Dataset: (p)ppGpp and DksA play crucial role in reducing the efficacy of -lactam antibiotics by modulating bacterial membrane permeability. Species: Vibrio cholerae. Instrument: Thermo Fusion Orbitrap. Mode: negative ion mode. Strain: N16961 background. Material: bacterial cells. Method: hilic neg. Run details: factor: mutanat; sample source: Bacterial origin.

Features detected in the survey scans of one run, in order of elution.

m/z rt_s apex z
119.0249 1222 4.4e3 -
262.8456 1224 1.3e4 -
328.8229 1224 1.3e4 -
408.8284 1224 1.0e4 -
580.6807 1224 8.0e3 -
508.7457 1224 6.9e3 -
434.7948 1224 4.8e3 -
326.8252 1225 2.3e4 -
442.7684 1225 1.5e4 -
410.7686 1225 8.9e3 -
386.7814 1225 7.9e3 -
132.9000 1225 4.3e3 -
424.8023 1227 1.5e4 -
402.7559 1227 9.5e3 -
522.7794 1227 6.3e3 -
492.7718 1227 6.1e3 -
598.7073 1227 5.6e3 -
574.6639 1227 4.9e3 -
375.2486 1227 4.8e3 -
159.1025 1227 4.4e3 -
310.7939 1231 2.1e4 -
384.7839 1231 9.6e3 -
484.7585 1231 6.2e3 -
498.7350 1231 6.0e3 -
326.1108 1231 5.8e3 -
196.9834 1231 5.2e3 -
96.9219 1231 5.1e3 -
111.0198 1232 4.5e4 -
400.7578 1232 1.2e4 -
428.7917 1232 1.0e4 -
294.8199 1232 9.1e3 -
384.7266 1232 8.3e3 -
466.7296 1232 6.6e3 -
108.0214 1232 6.1e3 -
446.7453 1232 6.1e3 -
444.8232 1232 6.1e3 -
200.1737 1232 5.5e3 -
542.7430 1234 8.5e3 -
504.7217 1234 5.6e3 -
212.0751 1234 5.3e3 -
